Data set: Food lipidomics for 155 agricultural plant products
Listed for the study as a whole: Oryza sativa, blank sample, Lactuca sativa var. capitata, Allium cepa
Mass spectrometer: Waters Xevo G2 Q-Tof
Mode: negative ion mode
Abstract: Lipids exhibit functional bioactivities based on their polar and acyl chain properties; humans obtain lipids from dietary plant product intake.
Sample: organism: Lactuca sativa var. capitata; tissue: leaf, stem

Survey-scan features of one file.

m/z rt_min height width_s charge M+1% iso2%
144.884 1.23 2.4e2 1 - - -
136.864 1.23 1.4e2 3 - - -
320.717 1.24 2.8e2 2 - - -
721.359 1.24 1.3e2 1 - - -
102.949 1.24 1.3e2 3 - - -
143.869 1.25 1.5e2 3 - - -
318.717 1.25 3.6e2 2 - - -
164.838 1.26 2.0e2 4 - - -
132.869 1.26 3.9e2 2 - - -
190.928 1.27 1.8e2 3 - - -
146.938 1.27 2.9e2 2 - - -
168.888 1.28 3.5e2 4 - - -
182.917 1.29 2.5e2 2 - - -
219.842 1.29 2.2e2 2 - - -
206.976 1.29 2.0e2 2 - - -
256.950 1.29 1.7e2 3 - - -
210.952 1.30 4.3e2 3 - - -
210.900 1.30 1.3e2 2 - - -
313.057 1.31 1.8e2 2 - - -
206.970 1.31 3.5e2 1 - - -
106.041 1.31 2.0e2 3 - - -
180.926 1.32 4.3e2 2 - - -
214.882 1.32 1.8e2 1 - - -
178.977 1.32 1.6e2 2 - - -
182.921 1.32 3.5e2 4 - - -
146.882 1.32 2.7e2 1 - - -
180.841 1.33 5.0e2 2 - - -
180.922 1.33 4.5e2 3 - - -
322.714 1.33 3.0e2 6 - - -
137.008 1.33 1.6e2 6 - - -
141.867 1.34 4.4e2 4 - - -
562.314 1.34 1.6e2 2 - - -
299.006 1.35 1.4e2 3 - - -
144.884 1.35 2.6e2 4 - - -
106.042 1.36 1.5e2 3 - - -
212.878 1.37 2.2e2 1 - - -
102.948 1.37 1.6e2 2 - - -
189.856 1.38 4.2e2 4 - - -
341.052 1.38 2.3e2 3 - - -
143.860 1.38 4.3e2 2 - - -
180.926 1.40 4.2e2 4 - - -
143.866 1.40 2.5e2 3 - - -
136.865 1.40 1.6e2 3 - - -
184.953 1.41 3.9e2 1 - - -
219.850 1.41 2.1e2 3 - - -
132.869 1.41 2.3e2 3 - - -
189.862 1.42 3.9e2 3 - - -
276.740 1.42 2.1e2 2 - - -
253.003 1.43 1.5e2 2 - - -
320.716 1.43 2.0e2 1 - - -
324.717 1.43 1.9e2 2 - - -
216.876 1.43 1.5e2 2 - - -
102.946 1.43 1.4e2 1 - - -
210.950 1.44 5.2e2 1 - - -
341.049 1.44 3.2e2 2 - - -
318.716 1.44 1.6e2 2 - - -
214.878 1.45 3.1e2 2 - - -
189.858 1.45 3.0e2 2 - - -
194.081 1.45 3.0e2 2 - - -
136.864 1.45 1.5e2 1 - - -
134.864 1.45 4.4e2 1 - - -
168.889 1.45 4.1e2 2 - - -
184.951 1.45 1.8e2 2 - - -
143.863 1.46 3.3e2 4 - - -
322.706 1.46 4.6e2 1 - - -
142.883 1.46 1.5e2 2 - - -
206.973 1.47 2.3e2 3 - - -
320.711 1.47 5.2e2 1 - - -
299.007 1.47 2.3e2 2 - - -
144.881 1.47 2.2e2 3 - - -
164.839 1.47 1.3e2 2 - - -
252.998 1.48 3.9e2 2 - - -
324.713 1.48 2.3e2 2 - - -
178.981 1.48 2.2e2 4 - - -
180.842 1.48 5.4e2 2 - - -
189.851 1.49 2.5e2 2 - - -
106.039 1.49 1.5e2 2 - - -
559.317 1.49 4.5e2 3 - - -
295.047 1.50 1.9e2 2 - - -
162.840 1.50 5.4e2 18 - - -
341.050 1.50 3.2e2 3 - - -
210.949 1.50 2.7e2 3 - - -
106.044 1.50 1.7e2 3 - - -
219.847 1.51 3.2e2 1 - - -
168.889 1.51 3.9e2 2 - - -
182.922 1.51 3.4e2 2 - - -
189.861 1.51 3.4e2 2 - - -
325.183 1.51 3.0e2 4 - - -
180.918 1.52 4.8e2 2 - - -
559.305 1.52 2.4e2 3 - - -
210.954 1.52 3.1e2 3 - - -
180.924 1.53 4.3e2 2 - - -
189.858 1.53 4.6e2 3 - - -
143.860 1.53 2.3e2 3 - - -
136.052 1.53 1.5e2 2 - - -
137.010 1.54 1.4e2 2 - - -
256.957 1.54 1.3e2 2 - - -
210.889 1.54 1.5e2 4 - - -
134.987 1.54 1.4e2 1 - - -
253.000 1.55 2.2e2 2 - - -
144.883 1.55 2.2e2 3 - - -
210.949 1.55 3.7e2 4 - - -
666.059 1.56 3.6e2 1 - - -
106.042 1.56 3.3e2 1 - - -
136.860 1.56 1.8e2 2 - - -
298.996 1.56 1.4e2 2 - - -
134.865 1.56 4.1e2 5 - - -
132.869 1.56 3.7e2 2 - - -
324.709 1.56 1.4e2 3 - - -
221.841 1.57 2.8e2 2 - - -
164.838 1.57 1.9e2 3 - - -
182.839 1.58 1.6e2 2 - - -
141.871 1.58 3.6e2 4 - - -
168.889 1.58 2.7e2 1 - - -
216.873 1.58 1.4e2 1 - - -
322.712 1.60 3.2e2 3 - - -
260.929 1.60 2.3e2 1 - - -
341.052 1.60 2.2e2 2 - - -
219.847 1.60 1.9e2 5 - - -
143.868 1.60 1.7e2 2 - - -
320.715 1.60 1.5e2 1 - - -
137.008 1.61 2.0e2 3 - - -
195.909 1.61 1.3e2 2 - - -
106.039 1.61 3.1e2 2 - - -
221.840 1.61 2.8e2 4 - - -
299.001 1.62 1.9e2 2 - - -
142.881 1.63 1.4e2 3 - - -
194.078 1.63 3.4e2 2 - - -
214.881 1.63 3.3e2 1 - - -
667.059 1.64 1.5e2 3 - - -
206.970 1.65 3.8e2 2 - - -
164.835 1.65 3.0e2 4 - - -
252.998 1.65 2.6e2 4 - - -
322.717 1.65 2.0e2 2 - - -
210.946 1.65 1.3e2 4 - - -
160.842 1.65 5.6e2 9 - - -
143.864 1.65 2.7e2 2 - - -
122.894 1.65 1.5e2 4 - - -
341.043 1.66 2.1e2 3 - - -
123.059 1.67 1.4e2 2 - - -
182.920 1.67 3.5e2 2 - - -
132.868 1.68 4.0e2 3 - - -
106.041 1.68 2.8e2 3 - - -
170.881 1.68 2.3e2 1 - - -
295.048 1.68 1.4e2 1 - - -
109.042 1.68 4.3e2 2 - - -
142.882 1.69 2.8e2 2 - - -
214.880 1.69 2.8e2 2 - - -
322.712 1.70 2.1e2 2 - - -
182.924 1.70 2.6e2 1 - - -
210.946 1.70 2.3e2 2 - - -
295.043 1.70 4.2e2 2 - - -
123.053 1.71 2.3e2 3 - - -
214.873 1.72 2.0e2 2 - - -
123.058 1.72 1.3e2 2 - - -
671.460 1.72 1.8e2 3 - - -
134.865 1.73 3.6e2 2 - - -
137.012 1.73 2.0e2 3 - - -
141.869 1.75 4.4e2 3 - - -
111.021 1.75 2.9e2 2 - - -
324.714 1.75 1.6e2 5 - - -
102.947 1.76 1.5e2 4 - - -
180.925 1.77 3.4e2 6 - - -
322.715 1.77 3.0e2 5 - - -
168.888 1.77 2.1e2 4 - - -
164.836 1.77 3.8e2 5 - - -
214.883 1.77 3.4e2 3 - - -
106.040 1.77 1.5e2 7 - - -
320.716 1.78 3.6e2 4 - - -
221.838 1.79 5.6e2 3 - - -
194.080 1.81 1.9e2 4 - - -
206.970 1.81 1.8e2 3 - - -
132.867 1.82 2.6e2 5 - - -
252.997 1.84 3.7e2 4 - - -
144.879 1.84 1.3e2 5 - - -
322.712 1.84 2.3e2 3 - - -
184.920 1.84 1.6e2 3 - - -
210.947 1.85 2.8e2 3 - - -
143.862 1.85 2.7e2 2 - - -
146.939 1.85 2.3e2 3 - - -
182.920 1.86 2.6e2 4 - - -
214.880 1.87 2.9e2 2 - - -
141.863 1.88 2.2e2 2 - - -
144.883 1.89 2.2e2 4 - - -
142.883 1.89 1.7e2 6 - - -
219.848 1.90 3.6e2 9 - - -
170.883 1.90 2.8e2 1 - - -
164.830 1.91 1.8e2 2 - - -
164.842 1.91 1.6e2 2 - - -
197.805 1.92 4.4e2 1 - - -
134.866 1.92 3.6e2 1 - - -
164.836 1.93 4.7e2 1 - - -
166.909 1.93 1.3e2 2 - - -
214.882 1.94 3.1e2 3 - - -
206.976 1.94 1.8e2 3 - - -
107.026 1.94 1.5e2 1 - - -
219.844 1.94 3.0e2 3 - - -
341.049 1.94 1.6e2 3 - - -
295.044 1.94 1.4e2 3 - - -
180.920 1.94 5.0e2 2 - - -
